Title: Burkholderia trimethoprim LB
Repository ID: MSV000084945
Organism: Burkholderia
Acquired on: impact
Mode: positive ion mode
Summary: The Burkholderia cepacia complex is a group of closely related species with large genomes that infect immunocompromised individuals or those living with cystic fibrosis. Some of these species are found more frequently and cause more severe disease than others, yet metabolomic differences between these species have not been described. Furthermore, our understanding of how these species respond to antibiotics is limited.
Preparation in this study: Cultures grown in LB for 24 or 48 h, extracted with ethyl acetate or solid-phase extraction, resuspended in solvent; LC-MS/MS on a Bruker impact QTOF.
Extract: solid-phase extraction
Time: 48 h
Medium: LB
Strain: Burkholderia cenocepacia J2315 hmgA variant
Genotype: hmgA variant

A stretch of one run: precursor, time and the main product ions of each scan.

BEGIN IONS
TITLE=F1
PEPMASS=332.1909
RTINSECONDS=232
116.077 100
70.069 55
225.110 41
110.077 30
86.101 27
208.083 11
197.114 10
166.071 10
167.101 7
245.128 7
END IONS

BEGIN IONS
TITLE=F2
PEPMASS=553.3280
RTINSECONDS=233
229.168 100
326.226 76
70.069 46
212.116 20
86.101 18
200.151 18
230.171 13
327.230 11
183.160 11
244.143 10
END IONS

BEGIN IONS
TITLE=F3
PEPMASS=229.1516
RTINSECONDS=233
70.068 100
71.072 5
END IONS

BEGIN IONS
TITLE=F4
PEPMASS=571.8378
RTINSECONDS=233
229.167 100
244.143 59
491.315 21
70.069 18
230.171 11
169.143 10
136.083 9
147.084 8
245.146 7
213.171 7
END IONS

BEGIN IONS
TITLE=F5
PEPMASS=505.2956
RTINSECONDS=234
229.167 100
70.069 25
136.083 23
230.171 12
86.101 7
249.174 4
277.169 3
183.159 3
169.143 2
137.086 2
END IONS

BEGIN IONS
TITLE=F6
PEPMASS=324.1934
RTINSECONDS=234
244.143 100
70.069 66
185.175 55
86.101 34
72.084 32
147.084 25
213.172 25
169.143 22
130.057 18
197.139 14
END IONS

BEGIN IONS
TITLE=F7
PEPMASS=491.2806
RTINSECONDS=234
229.168 100
136.083 31
70.069 27
230.171 15
235.158 6
489.299 5
263.154 4
137.086 3
183.159 2
72.084 2
END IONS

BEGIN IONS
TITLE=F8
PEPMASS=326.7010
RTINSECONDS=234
244.143 100
70.069 62
185.175 54
72.084 32
86.101 32
213.172 25
147.084 24
169.143 22
130.057 18
227.115 15
END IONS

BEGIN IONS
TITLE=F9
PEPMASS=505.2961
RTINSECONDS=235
229.168 100
70.069 22
136.083 20
230.171 13
86.101 9
249.174 4
183.159 3
277.170 3
137.086 2
71.072 1
END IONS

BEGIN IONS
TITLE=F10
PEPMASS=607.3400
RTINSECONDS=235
229.168 100
244.143 94
562.323 40
70.069 18
169.143 14
563.326 12
230.171 12
185.103 11
104.058 11
245.146 11
END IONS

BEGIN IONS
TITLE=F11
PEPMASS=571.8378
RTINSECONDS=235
229.168 100
244.143 66
70.069 20
491.315 20
230.171 13
169.143 11
147.084 10
245.147 8
489.299 8
136.083 8
END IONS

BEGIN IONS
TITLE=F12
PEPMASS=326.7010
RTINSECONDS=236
244.143 100
70.069 57
185.175 51
86.101 30
72.084 30
213.172 24
147.084 23
169.143 20
130.057 16
227.116 13
END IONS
